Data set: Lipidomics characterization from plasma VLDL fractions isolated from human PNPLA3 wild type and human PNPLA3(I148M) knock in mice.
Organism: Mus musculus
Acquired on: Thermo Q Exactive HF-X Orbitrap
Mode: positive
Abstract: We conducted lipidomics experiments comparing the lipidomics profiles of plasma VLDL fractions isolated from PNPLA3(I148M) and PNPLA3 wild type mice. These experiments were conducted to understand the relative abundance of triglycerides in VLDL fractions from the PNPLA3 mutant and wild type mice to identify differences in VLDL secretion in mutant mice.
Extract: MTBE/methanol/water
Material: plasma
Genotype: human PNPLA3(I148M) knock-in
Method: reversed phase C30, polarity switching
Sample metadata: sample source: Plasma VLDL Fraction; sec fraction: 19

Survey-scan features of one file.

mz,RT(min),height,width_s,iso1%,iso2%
266.223,23.99,1.2e5,10,-,-
215.125,24.00,4.7e5,158,-,-
249.156,24.00,2.0e5,81,-,-
735.638,24.00,1.9e5,97,-,-
214.180,24.00,1.8e5,16,-,-
547.289,24.00,1.5e5,19,-,-
571.461,24.00,1.5e5,7,-,-
264.181,24.00,1.4e5,6,-,-
339.250,24.00,1.3e5,13,-,-
665.599,24.02,2.7e5,214,-,-
232.165,24.02,1.7e5,24,-,-
293.209,24.02,1.5e5,15,-,-
294.148,24.02,1.3e5,7,-,-
993.068,24.03,1.9e5,54,-,-
240.153,24.03,1.8e5,29,-,-
305.157,24.03,1.6e5,26,-,-
279.158,24.03,1.5e5,11,-,-
969.890,24.03,1.5e5,20,-,-
757.693,24.03,1.4e5,12,-,-
329.245,24.03,1.3e5,15,-,-
216.146,24.04,1.7e5,22,-,-
365.155,24.04,1.6e5,5,-,-
310.112,24.04,1.5e5,16,-,-
791.689,24.04,1.4e5,17,-,-
228.145,24.04,1.3e5,7,-,-
338.217,24.07,2.0e5,39,-,-
453.398,24.07,1.9e5,18,-,-
341.193,24.07,1.9e5,32,-,-
204.124,24.07,1.7e5,59,-,-
965.037,24.07,1.5e5,13,-,-
466.376,24.07,1.5e5,13,-,-
243.170,24.07,1.4e5,16,-,-
420.332,24.07,1.2e5,7,-,-
309.153,24.07,1.2e5,5,-,-
787.688,24.09,2.4e5,22,-,-
251.125,24.09,1.8e5,39,-,-
392.288,24.09,1.3e5,19,-,-
281.172,24.09,1.3e5,19,-,-
357.152,24.10,1.5e5,18,-,-
266.173,24.12,3.1e5,146,-,-
407.335,24.12,1.7e5,25,-,-
275.147,24.12,1.7e5,43,-,-
974.948,24.12,1.6e5,5,-,-
349.234,24.12,1.5e5,4,-,-
339.214,24.12,1.5e5,11,-,-
214.216,24.12,1.3e5,8,-,-
325.260,24.13,1.7e5,18,-,-
323.219,24.13,1.4e5,16,-,-
276.157,24.13,1.2e5,8,-,-
361.233,24.15,1.7e5,28,-,-
227.100,24.16,3.4e5,147,-,-
726.611,24.16,3.4e5,141,-,-
356.285,24.16,3.0e5,118,-,-
1042.028,24.16,2.4e5,129,-,-
378.321,24.16,2.3e5,71,-,-
669.628,24.16,2.0e5,43,-,-
207.149,24.16,1.9e5,101,-,-
667.663,24.16,1.8e5,35,-,-
369.261,24.16,1.7e5,8,-,-
419.315,24.16,1.6e5,18,-,-
213.110,24.18,4.6e5,152,-,-
685.436,24.18,4.0e5,144,-,-
986.890,24.18,3.7e5,131,-,-
406.293,24.18,2.3e5,143,-,-
430.364,24.18,1.8e5,20,-,-
218.108,24.18,1.8e5,28,-,-
217.120,24.18,1.6e5,24,-,-
270.156,24.18,1.4e5,14,-,-
233.101,24.18,1.3e5,8,-,-
273.131,24.18,1.3e5,7,-,-
440.385,24.18,1.2e5,14,-,-
1127.124,24.19,1.9e5,23,-,-
321.264,24.19,1.7e5,18,-,-
1007.864,24.21,4.2e5,144,-,-
255.145,24.21,2.1e5,206,-,-
301.126,24.21,1.9e5,116,-,-
875.756,24.21,1.7e5,45,-,-
281.233,24.21,1.6e5,18,-,-
533.541,24.21,1.6e5,18,-,-
249.133,24.22,1.7e5,31,-,-
293.197,24.22,1.5e5,9,-,-
549.482,24.22,1.3e5,11,-,-
254.161,24.23,1.9e5,125,-,-
295.151,24.23,1.4e5,10,-,-
304.121,24.26,2.1e5,147,-,-
367.171,24.26,1.4e5,11,-,-
320.146,24.26,1.3e5,4,-,-
830.710,24.28,1.8e5,50,-,-
321.167,24.28,1.6e5,13,-,-
272.186,24.28,1.5e5,31,-,-
303.254,24.28,1.3e5,17,-,-
674.620,24.28,1.3e5,14,-,-
990.866,24.29,2.2e5,142,-,-
293.172,24.29,1.6e5,22,-,-
361.233,24.29,1.6e5,15,-,-
475.393,24.29,1.5e5,19,-,-
323.219,24.31,1.5e5,7,-,-
335.144,24.31,1.2e5,8,-,-
276.107,24.32,4.5e5,152,-,-
258.156,24.32,2.0e5,59,-,-
948.931,24.32,1.7e5,7,85,-
279.157,24.32,1.3e5,7,-,-
547.289,24.34,1.7e5,59,-,-
276.157,24.34,1.5e5,17,-,-
240.153,24.34,1.4e5,5,-,-
409.312,24.35,4.1e5,145,-,-
373.183,24.35,2.0e5,152,-,-
214.180,24.35,1.6e5,70,-,-
335.978,24.35,1.6e5,8,-,-
249.096,24.35,1.3e5,4,-,-
969.891,24.35,1.2e5,6,-,-
345.188,24.37,2.2e5,99,-,-
432.238,24.37,2.1e5,99,-,-
740.702,24.37,1.9e5,20,-,-
365.192,24.37,1.8e5,40,-,-
224.833,24.37,1.7e5,35,-,-
499.404,24.37,1.5e5,34,-,-
353.230,24.37,1.5e5,7,-,-
331.112,24.38,4.5e5,227,-,-
337.104,24.38,4.0e5,149,-,-
744.674,24.38,2.2e5,95,-,-
542.427,24.38,2.0e5,149,-,-
210.085,24.38,1.7e5,60,-,-
341.230,24.38,1.7e5,12,-,-
257.136,24.38,1.7e5,75,-,-
420.332,24.38,1.5e5,10,-,-
563.534,24.38,1.3e5,11,-,-
269.065,24.39,4.1e5,150,-,-
236.161,24.39,1.7e5,9,-,-
496.385,24.39,1.6e5,9,-,-
218.108,24.39,1.5e5,7,-,-
278.160,24.42,1.9e5,79,-,-
332.149,24.42,1.6e5,34,-,-
743.677,24.42,1.6e5,5,-,-
730.658,24.42,1.5e5,7,-,-
252.145,24.42,1.4e5,16,-,-
406.329,24.44,4.6e5,145,-,-
344.176,24.44,3.7e5,146,-,-
202.144,24.44,2.1e5,78,-,-
212.176,24.44,1.8e5,41,-,-
859.761,24.44,1.6e5,8,-,-
429.319,24.44,1.5e5,47,-,-
214.217,24.44,1.3e5,4,-,-
265.127,24.45,2.8e5,123,-,-
264.181,24.45,1.8e5,8,-,-
278.269,24.45,1.6e5,17,-,-
1049.130,24.45,1.6e5,31,-,-
339.139,24.47,4.8e5,224,-,-
1127.124,24.47,1.9e5,39,-,-
261.242,24.47,1.8e5,64,-,-
235.191,24.47,1.6e5,18,-,-
453.398,24.47,1.6e5,16,-,-
365.155,24.47,1.2e5,8,-,-
477.478,24.48,1.6e5,22,-,-
228.146,24.48,1.5e5,22,-,-
420.332,24.48,1.3e5,12,-,-
272.155,24.50,3.3e5,149,-,-
320.256,24.50,2.1e5,144,-,-
354.285,24.50,1.7e5,10,-,-
815.717,24.50,1.6e5,16,-,-
801.494,24.50,1.6e5,16,-,-
270.156,24.50,1.5e5,11,-,-
335.978,24.50,1.4e5,4,-,-
305.157,24.50,1.4e5,11,-,-
323.244,24.50,1.1e5,7,-,-
761.671,24.51,2.9e5,143,-,-
1043.030,24.51,2.0e5,84,-,-
600.469,24.51,1.5e5,21,-,-
293.208,24.53,1.5e5,7,-,-
245.136,24.53,1.5e5,23,-,-
222.171,24.53,1.4e5,8,-,-
469.393,24.54,1.8e5,10,-,-
321.264,24.54,1.8e5,18,-,-
419.315,24.54,1.6e5,17,-,-
413.324,24.54,1.5e5,29,-,-
830.710,24.54,1.5e5,10,-,-
311.208,24.54,1.5e5,36,-,-
238.191,24.54,1.4e5,12,-,-
245.161,24.56,1.6e5,26,-,-
339.214,24.56,1.5e5,39,-,-
527.435,24.57,2.8e5,117,-,-
669.629,24.57,1.8e5,25,-,-
295.151,24.57,1.7e5,6,-,-
233.201,24.57,1.3e5,13,-,-
339.250,24.57,1.2e5,6,-,-
717.614,24.60,2.8e5,213,-,-
1021.099,24.60,2.3e5,47,-,-
743.678,24.60,1.7e5,8,-,-
204.124,24.60,1.6e5,23,-,-
447.345,24.60,1.4e5,6,-,-
770.689,24.61,3.4e5,144,-,-
233.078,24.61,3.1e5,161,-,-
483.272,24.61,2.8e5,115,-,-
706.594,24.61,1.4e5,17,-,-
791.690,24.61,1.4e5,7,-,-
321.240,24.61,1.4e5,6,-,-
1071.940,24.61,1.4e5,15,-,-
475.394,24.61,1.4e5,12,-,-
208.170,24.61,1.3e5,7,-,-
638.628,24.61,1.3e5,13,-,-
392.313,24.63,4.0e5,146,-,-
518.260,24.63,2.0e5,144,-,-
279.144,24.63,2.0e5,214,-,-
294.155,24.63,1.6e5,18,-,-
232.165,24.63,1.5e5,11,-,-
364.305,24.63,1.5e5,10,-,-
751.633,24.64,2.9e5,143,-,-
1098.090,24.64,2.8e5,185,-,-
235.191,24.64,2.2e5,30,-,-
327.202,24.64,1.3e5,6,-,-
361.233,24.66,1.8e5,10,-,-
271.176,24.66,1.7e5,59,-,-
310.112,24.66,1.5e5,7,-,-
266.197,24.67,2.0e5,121,-,-
549.482,24.67,1.8e5,10,-,-
689.644,24.67,1.6e5,45,-,-
584.473,24.67,1.6e5,11,-,-
320.146,24.67,1.5e5,8,-,-
371.102,24.67,1.4e5,7,-,-
785.688,24.69,2.9e5,149,-,-
766.717,24.69,2.9e5,145,-,-
369.298,24.69,2.9e5,146,-,-
432.281,24.69,2.2e5,81,-,-
263.081,24.69,2.0e5,48,-,-
285.192,24.69,1.4e5,10,-,-
453.325,24.70,2.0e5,93,-,-
270.156,24.70,1.5e5,13,-,-
339.250,24.70,1.3e5,6,-,-
335.219,24.72,2.2e5,86,-,-
323.244,24.72,1.7e5,18,-,-
286.134,24.72,1.6e5,15,-,-
251.125,24.73,1.4e5,9,-,-
233.101,24.74,1.6e5,12,-,-
277.202,24.74,1.5e5,22,-,-
496.385,24.74,1.5e5,9,-,-
668.618,24.76,2.1e5,71,-,-
203.150,24.76,1.5e5,9,-,-
276.157,24.77,1.4e5,5,-,-
322.272,24.77,1.4e5,4,-,-
248.112,24.79,2.0e5,117,-,-
279.157,24.79,1.6e5,13,-,-
859.760,24.79,1.4e5,6,-,-
1154.154,24.79,1.4e5,12,-,-
1022.103,24.79,1.2e5,13,-,-
242.125,24.80,1.7e5,8,-,-
522.509,24.80,1.6e5,14,-,-
240.153,24.80,1.5e5,6,-,-
225.207,24.80,1.4e5,18,-,-
367.171,24.80,1.1e5,15,-,-
830.710,24.82,1.8e5,27,-,-
1070.059,24.83,3.2e5,192,-,-
288.253,24.83,1.7e5,32,-,-
349.234,24.83,1.5e5,40,-,-
475.394,24.83,1.5e5,8,-,-
211.144,24.83,1.4e5,8,-,-
1155.156,24.83,1.3e5,12,-,-
307.140,24.83,1.2e5,9,-,-
284.197,24.83,1.2e5,5,-,-
705.591,24.85,3.0e5,125,-,-
757.693,24.85,1.9e5,52,-,-
338.217,24.85,1.8e5,32,-,-
245.136,24.85,1.7e5,14,-,-
224.830,24.85,1.4e5,10,-,-
219.124,24.85,1.3e5,18,-,-
299.110,24.86,4.8e5,151,-,-
765.720,24.86,1.9e5,62,-,-
305.157,24.86,1.6e5,14,-,-
280.257,24.86,1.3e5,10,-,-
993.068,24.88,1.9e5,18,-,-
257.114,24.88,1.6e5,15,-,-
272.186,24.88,1.6e5,21,-,-
257.172,24.88,1.3e5,10,-,-
421.365,24.88,1.3e5,6,-,-
303.254,24.88,1.2e5,11,-,-
989.863,24.89,2.8e5,133,-,-
271.176,24.89,1.7e5,4,-,-
667.663,24.89,1.6e5,31,-,-
365.155,24.89,1.4e5,18,-,-
469.393,24.91,1.8e5,23,-,-
752.636,24.91,1.6e5,12,-,-
204.124,24.92,1.6e5,10,-,-
252.145,24.92,1.3e5,13,-,-
233.201,24.92,1.2e5,10,-,-
437.193,24.93,2.8e5,146,-,-
1099.093,24.93,2.5e5,186,-,-
600.468,24.93,1.7e5,9,-,-
216.146,24.93,1.5e5,17,-,-
270.156,24.93,1.5e5,16,-,-
549.538,24.93,1.5e5,12,-,-
311.208,24.93,1.5e5,10,-,-
293.209,24.93,1.4e5,8,-,-
420.332,24.93,1.4e5,33,-,-
309.153,24.93,1.3e5,12,-,-
249.096,24.93,1.3e5,8,-,-
746.661,24.95,1.9e5,26,-,-
273.131,24.95,1.4e5,9,-,-
210.098,24.96,2.1e5,55,-,-
311.256,24.96,2.0e5,147,-,-
257.136,24.96,1.9e5,17,-,-
263.112,24.96,1.5e5,14,-,-
299.219,24.96,1.3e5,8,-,-
281.172,24.98,1.6e5,16,-,-
444.186,24.98,1.6e5,13,-,-
228.146,24.98,1.6e5,11,-,-
212.139,24.98,1.5e5,7,-,-
1049.131,24.98,1.4e5,24,-,-
419.315,24.98,1.3e5,9,-,-
371.256,24.98,1.2e5,9,-,-
224.159,24.98,1.2e5,5,-,-
551.241,24.99,3.4e5,144,-,-
1071.062,24.99,2.4e5,193,-,-
440.314,24.99,2.2e5,42,-,-
740.701,24.99,1.7e5,46,-,-
686.655,24.99,1.7e5,27,-,-
414.270,24.99,1.3e5,6,-,-
1154.154,24.99,1.3e5,6,-,-
367.171,24.99,1.2e5,6,-,-
283.080,25.01,3.4e5,178,-,-
442.330,25.01,1.8e5,8,-,-
453.398,25.01,1.7e5,21,-,-
524.368,25.01,1.7e5,8,-,-
325.260,25.01,1.4e5,15,-,-
266.223,25.01,1.2e5,10,-,-
360.324,25.02,2.2e5,142,-,-
252.109,25.02,1.5e5,9,-,-
369.261,25.02,1.5e5,7,-,-
336.202,25.02,1.2e5,6,-,-
264.181,25.04,1.6e5,17,-,-
219.145,25.05,2.8e5,240,-,-
287.147,25.05,2.7e5,146,-,-
229.191,25.07,1.3e5,9,-,-
659.604,25.09,2.7e5,213,-,-
571.462,25.09,1.8e5,68,-,-
266.147,25.09,1.6e5,16,-,-
229.105,25.09,1.5e5,33,-,-
725.687,25.09,1.4e5,39,-,-
295.090,25.09,1.1e5,10,-,-
283.224,25.11,3.7e5,148,-,-
248.187,25.11,1.8e5,32,-,-
993.068,25.11,1.8e5,10,-,-
216.146,25.11,1.5e5,6,-,-
413.324,25.11,1.5e5,24,-,-
245.136,25.11,1.4e5,7,-,-
263.112,25.11,1.4e5,9,-,-
343.234,25.11,1.2e5,5,-,-
279.158,25.12,1.7e5,10,-,-
364.305,25.12,1.7e5,15,-,-
284.197,25.12,1.2e5,9,-,-
226.155,25.12,1.1e5,7,-,-
658.511,25.14,2.5e5,148,-,-
1127.124,25.14,1.9e5,10,-,-
353.229,25.14,1.5e5,10,-,-
453.325,25.15,2.0e5,17,-,-
408.332,25.15,1.9e5,48,-,-
335.978,25.15,1.5e5,13,-,-
249.096,25.15,1.2e5,9,-,-
220.106,25.17,2.4e5,145,-,-
769.693,25.17,2.0e5,7,-,-
278.269,25.17,1.9e5,32,-,-
381.341,25.17,1.3e5,8,-,-
286.238,25.18,2.0e5,48,-,-
1021.099,25.18,1.8e5,30,-,-
272.186,25.20,1.5e5,14,-,-
667.663,25.20,1.4e5,5,-,-
875.755,25.20,1.3e5,10,-,-
215.139,25.20,1.1e5,4,-,-
556.442,25.21,2.4e5,149,-,-
407.335,25.21,1.6e5,17,-,-
452.358,25.21,1.6e5,6,-,-
440.314,25.21,1.6e5,9,-,-
469.393,25.21,1.4e5,4,-,-
573.901,25.23,1.9e5,6,-,-
787.687,25.24,2.5e5,53,-,-
288.130,25.24,1.6e5,8,-,-
313.117,25.26,2.9e5,51,-,-
332.149,25.26,1.7e5,20,-,-
275.147,25.27,1.9e5,18,-,-
419.315,25.27,1.6e5,10,-,-
207.085,25.28,4.1e5,149,-,-
343.246,25.28,2.0e5,87,-,-
262.050,25.28,1.9e5,18,-,-
252.109,25.28,1.7e5,8,-,-
210.085,25.28,1.4e5,4,-,-
297.122,25.30,4.8e5,220,-,-
231.120,25.30,2.7e5,117,-,-
248.112,25.30,2.3e5,28,-,-
320.146,25.30,2.1e5,10,-,-
255.075,25.31,4.6e5,20,-,-
263.125,25.31,4.5e5,25,-,-
281.160,25.31,3.3e5,11,-,-
309.228,25.31,3.2e5,19,-,-
257.114,25.31,3.2e5,11,-,-
207.149,25.31,3.1e5,13,-,-
276.157,25.31,2.9e5,15,-,-
212.176,25.31,2.7e5,11,-,-
457.277,25.31,2.6e5,61,-,-
208.144,25.31,2.6e5,10,-,-
297.192,25.31,2.6e5,9,-,-
331.209,25.31,2.4e5,91,-,-
204.124,25.31,2.3e5,17,-,-
